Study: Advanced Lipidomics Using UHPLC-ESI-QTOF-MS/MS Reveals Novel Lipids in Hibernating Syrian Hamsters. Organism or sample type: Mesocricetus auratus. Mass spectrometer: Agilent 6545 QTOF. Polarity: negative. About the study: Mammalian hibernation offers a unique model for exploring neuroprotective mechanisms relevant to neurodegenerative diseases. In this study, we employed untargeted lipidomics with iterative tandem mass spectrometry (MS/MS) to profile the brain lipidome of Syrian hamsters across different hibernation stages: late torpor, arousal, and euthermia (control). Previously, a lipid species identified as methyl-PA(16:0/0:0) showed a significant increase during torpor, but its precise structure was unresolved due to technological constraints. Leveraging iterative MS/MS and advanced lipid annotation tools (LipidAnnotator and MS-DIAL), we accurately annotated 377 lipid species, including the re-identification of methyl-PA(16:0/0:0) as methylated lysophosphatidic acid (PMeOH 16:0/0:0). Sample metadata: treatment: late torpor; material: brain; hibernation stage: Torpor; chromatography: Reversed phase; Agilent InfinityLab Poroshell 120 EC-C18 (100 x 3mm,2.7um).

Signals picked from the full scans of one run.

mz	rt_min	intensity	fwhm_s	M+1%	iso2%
238.038	0.72	2.2e3	2	-	-
110.025	0.72	2.2e3	2	-	-
230.067	0.72	2.1e3	3	-	-
441.065	0.72	2.1e3	2	-	-
265.997	0.72	1.9e3	2	-	-
199.071	0.72	1.9e3	2	-	-
249.041	0.72	1.9e3	2	-	-
1043.970	0.72	1.9e3	2	-	-
161.007	0.72	1.9e3	2	-	-
126.056	0.72	1.9e3	3	-	-
181.992	0.72	1.8e3	2	-	-
325.104	0.72	1.8e3	2	-	-
133.992	0.72	1.7e3	2	-	-
129.065	0.72	1.7e3	2	-	-
294.045	0.72	1.7e3	3	-	-
222.044	0.72	1.7e3	3	-	-
186.040	0.72	1.6e3	5	-	-
175.023	0.72	1.5e3	2	-	-
172.061	0.72	1.4e3	4	-	-
159.066	0.72	1.3e3	3	-	-
290.034	0.72	1.3e3	2	-	-
248.076	0.72	1.3e3	3	-	-
284.043	0.72	1.2e3	3	-	-
297.072	0.72	1.1e3	2	-	-
381.044	0.72	1.1e3	2	-	-
335.072	0.72	1.1e3	3	-	-
103.001	0.72	1.0e3	3	-	-
409.038	0.72	1.0e3	3	-	-
202.071	0.72	1.0e3	3	-	-
275.090	0.72	9.6e2	7	-	-
241.108	0.72	9.3e2	2	-	-
137.025	0.73	6.2e3	6	-	-
154.013	0.73	4.7e3	2	-	-
221.045	0.73	4.5e3	2	-	-
147.029	0.73	3.7e3	2	-	-
156.066	0.73	3.6e3	2	-	-
189.039	0.73	3.4e3	2	-	-
138.056	0.73	3.1e3	2	-	-
145.014	0.73	2.6e3	10	-	-
185.055	0.73	2.6e3	2	-	-
195.030	0.73	2.6e3	2	-	-
172.988	0.73	2.4e3	2	-	-
223.061	0.73	2.3e3	2	-	-
287.050	0.73	2.1e3	3	-	-
158.046	0.73	1.9e3	3	-	-
966.000	0.73	1.8e3	4	-	-
204.051	0.73	1.8e3	2	-	-
203.069	0.73	1.8e3	1	-	-
111.045	0.73	1.4e3	4	-	-
153.018	0.73	1.4e3	4	-	-
147.066	0.73	1.4e3	5	-	-
233.047	0.73	1.3e3	3	-	-
202.036	0.73	1.2e3	3	-	-
289.070	0.73	1.2e3	2	-	-
109.029	0.73	1.0e3	3	-	-
103.040	0.73	8.8e2	5	-	-
162.893	0.74	5.3e3	2	-	-
168.027	0.74	4.8e3	4	-	-
160.896	0.74	4.3e3	2	-	-
232.045	0.74	4.0e3	2	-	-
341.109	0.74	1.7e3	2	-	-
239.076	0.74	3.9e3	3	-	-
181.965	0.74	3.0e3	2	-	-
215.032	0.74	2.3e3	2	-	-
188.020	0.74	2.2e3	2	-	-
203.021	0.74	1.9e3	2	-	-
149.044	0.74	1.4e3	6	-	-
372.968	0.74	1.0e3	2	-	-
205.016	0.74	1.0e3	3	-	-
101.002	0.74	9.7e2	6	-	-
159.030	0.74	8.6e2	3	-	-
181.071	0.75	7.0e3	3	-	-
101.024	0.75	6.7e3	4	-	-
146.983	0.75	6.6e3	2	-	-
113.024	0.75	6.3e3	4	-	-
1085.893	0.75	4.4e3	3	26	16
243.062	0.75	4.1e3	5	-	-
1083.983	0.75	3.8e3	3	35	-
171.028	0.75	3.5e3	2	-	-
184.059	0.75	3.1e3	2	-	-
430.071	0.75	2.8e3	2	-	-
209.066	0.75	2.6e3	2	-	-
222.098	0.75	2.5e3	2	-	-
305.023	0.75	2.3e3	2	-	-
206.010	0.75	2.1e3	3	-	-
184.002	0.75	2.1e3	3	-	-
180.990	0.75	2.0e3	3	-	-
283.113	0.75	1.9e3	2	-	-
201.038	0.75	1.9e3	2	-	-
242.076	0.75	1.8e3	3	-	-
217.031	0.75	1.3e3	2	-	-
220.082	0.75	1.3e3	4	-	-
131.071	0.75	1.2e3	3	-	-
194.987	0.75	1.2e3	2	-	-
380.075	0.75	1.2e3	2	-	-
244.985	0.75	1.0e3	2	-	-
340.960	0.75	1.0e3	2	-	-
266.088	0.75	1.0e3	4	-	-
285.077	0.75	8.1e2	4	-	-
212.065	0.76	6.6e3	3	-	-
222.134	0.76	6.1e3	3	12	-
269.087	0.76	4.8e3	2	-	-
197.020	0.76	4.1e3	3	-	-
227.065	0.76	3.7e3	3	-	-
223.020	0.76	3.5e3	2	-	-
139.984	0.76	2.7e3	3	-	-
228.039	0.76	2.4e3	2	-	-
108.902	0.76	2.3e3	3	-	-
356.117	0.76	1.9e3	2	-	-
299.092	0.76	1.7e3	8	-	-
403.000	0.76	1.4e3	2	-	-
314.087	0.76	1.3e3	2	-	-
251.990	0.76	1.3e3	6	-	-
196.059	0.76	1.3e3	3	-	-
213.016	0.76	1.2e3	3	-	-
317.139	0.76	1.1e3	7	-	-
252.145	0.76	9.8e2	2	-	-
268.104	0.76	9.4e2	2	-	-
234.019	0.76	8.9e2	2	-	-
1062.018	0.76	8.2e2	3	-	-
338.244	0.77	7.1e3	8	22	-
230.986	0.77	2.7e3	4	-	-
164.039	0.77	2.4e3	5	-	-
298.114	0.77	2.0e3	6	-	-
320.997	0.77	2.0e3	2	-	-
325.125	0.77	1.9e3	4	-	-
418.975	0.77	1.5e3	2	-	-
336.971	0.77	1.5e3	2	-	-
238.994	0.77	1.3e3	4	-	-
200.033	0.77	1.1e3	2	-	-
187.001	0.77	9.6e2	3	-	-
434.948	0.77	9.5e2	3	-	-
209.104	0.78	2.1e3	3	-	-
263.094	0.78	1.3e3	7	-	-
396.127	0.78	1.3e3	6	-	-
109.040	0.78	1.3e3	8	-	-
105.038	0.78	1.2e3	5	-	-
186.017	0.78	1.0e3	3	-	-
189.089	0.78	9.2e2	8	-	-
207.938	0.78	8.9e2	3	-	-
171.077	0.78	8.9e2	4	-	-
267.963	0.78	8.7e2	5	-	-
137.083	0.78	8.3e2	2	-	-
320.056	0.78	8.3e2	4	-	-
122.025	0.79	4.3e3	3	-	-
107.036	0.79	2.0e3	4	-	-
277.073	0.79	1.8e3	4	-	-
204.124	0.79	1.4e3	4	-	-
214.053	0.79	1.0e3	2	-	-
211.060	0.79	9.4e2	8	-	-
355.135	0.79	8.4e2	2	-	-
261.051	0.79	8.2e2	3	-	-
115.020	0.79	3.1e3	3	-	-
169.087	0.79	2.8e3	4	19	-
228.064	0.79	2.0e3	3	-	-
212.090	0.79	2.0e3	4	-	-
277.120	0.79	1.3e3	5	-	-
169.986	0.79	1.3e3	9	-	-
205.941	0.79	8.7e2	4	-	-
117.037	0.79	8.6e2	2	-	-
171.102	0.80	5.6e3	4	-	-
201.113	0.80	3.3e3	3	-	-
166.051	0.80	3.0e3	4	-	-
280.982	0.80	2.4e3	5	-	-
242.176	0.80	2.0e3	4	-	-
310.150	0.80	2.0e3	4	-	-
159.102	0.80	1.6e3	4	-	-
344.134	0.80	1.5e3	4	-	-
211.036	0.80	1.4e3	5	-	-
203.081	0.80	1.4e3	2	-	-
171.980	0.80	1.1e3	2	-	-
195.065	0.80	1.1e3	7	-	-
204.055	0.80	9.3e2	5	-	-
197.118	0.80	9.1e2	7	-	-
187.098	0.80	8.5e2	3	-	-
188.035	0.81	3.5e3	3	-	-
125.097	0.81	3.3e3	4	-	-
451.329	0.81	2.9e3	7	-	-
330.979	0.81	2.4e3	3	-	-
147.045	0.81	2.3e3	4	-	-
276.067	0.81	2.2e3	3	-	-
165.054	0.81	1.9e3	5	-	-
187.051	0.81	1.7e3	2	-	-
246.076	0.81	1.4e3	4	-	-
262.050	0.81	1.4e3	4	-	-
235.097	0.81	1.4e3	6	-	-
231.064	0.81	1.1e3	7	-	-
371.116	0.81	1.1e3	2	-	-
269.033	0.81	9.3e2	7	-	-
288.060	0.81	8.8e2	5	-	-
238.073	0.81	8.4e2	9	-	-
230.064	0.81	8.1e2	4	-	-
263.129	0.81	8.1e2	9	-	-
253.083	0.82	4.4e3	3	24	-
205.051	0.82	3.7e3	5	-	-
207.066	0.82	1.8e3	6	-	-
108.045	0.82	1.6e3	4	-	-
218.082	0.82	1.3e3	3	-	-
127.113	0.82	1.2e3	5	-	-
191.034	0.82	1.1e3	4	-	-
